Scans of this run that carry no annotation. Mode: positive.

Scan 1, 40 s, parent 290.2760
88.0794[1.00]|242.2545[0.85]|243.2590[0.11]|118.0911[0.11]

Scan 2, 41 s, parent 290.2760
88.0793[1.00]|242.2541[0.75]|118.0893[0.11]|243.2575[0.11]

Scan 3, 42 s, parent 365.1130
203.0580[1.00]|365.1112[0.97]|185.0459[0.42]|116.0576[0.17]|204.0601[0.11]|103.0596[0.09]|126.0574[0.09]|120.0861[0.09]|105.0776[0.09]|347.0925[0.08]

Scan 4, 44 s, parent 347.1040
347.1010[1.00]|120.0854[0.65]|182.1608[0.56]|195.1017[0.47]|169.0793[0.39]|156.9978[0.39]|103.0582[0.36]|100.1164[0.35]|100.0801[0.30]|111.0430[0.30]

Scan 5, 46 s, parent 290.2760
88.0793[1.00]|242.2541[0.91]|243.2572[0.15]|118.0907[0.13]

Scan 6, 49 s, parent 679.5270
210.1564[1.00]|679.5224[0.99]|209.1710[0.91]|336.2375[0.37]|100.1161[0.34]|435.3422[0.25]|182.1583[0.22]|452.3665[0.18]|228.1674[0.14]|326.2892[0.14]

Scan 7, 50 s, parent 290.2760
88.0792[1.00]|242.2544[0.87]|118.0910[0.14]|243.2563[0.10]|120.9552[0.10]|138.9662[0.06]

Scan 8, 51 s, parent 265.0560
136.0658[1.00]|95.0623[0.22]|105.0674[0.10]|119.0363[0.10]|138.9670[0.08]|120.0868[0.07]|177.0929[0.06]|160.1137[0.06]|99.0045[0.06]|137.0729[0.06]

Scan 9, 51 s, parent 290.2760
88.0788[1.00]|242.2544[0.88]|118.0910[0.16]|243.2540[0.10]|89.0823[0.07]|138.9656[0.06]|74.0639[0.05]|86.0641[0.05]

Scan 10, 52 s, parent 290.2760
88.0795[1.00]|242.2547[0.89]|118.0912[0.18]|136.0804[0.17]|120.9575[0.07]|243.2552[0.06]|98.9840[0.06]|215.1101[0.05]|114.9996[0.04]|272.2609[0.04]

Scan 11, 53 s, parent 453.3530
100.1156[1.00]|182.1587[0.70]|209.1687[0.56]|210.1539[0.48]|226.1985[0.13]|111.0490[0.12]|228.1647[0.10]|183.1637[0.10]|86.0992[0.09]|139.0888[0.09]

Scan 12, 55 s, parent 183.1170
70.0696[1.00]|110.1002[0.29]|99.0070[0.18]|71.0151[0.13]|94.0675[0.12]|109.0779[0.12]|108.0461[0.12]|126.0206[0.11]|136.1001[0.11]|91.0570[0.10]

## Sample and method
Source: Rhizoctonia solani
Mass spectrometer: Xevo G2 Q-Tof
Preparation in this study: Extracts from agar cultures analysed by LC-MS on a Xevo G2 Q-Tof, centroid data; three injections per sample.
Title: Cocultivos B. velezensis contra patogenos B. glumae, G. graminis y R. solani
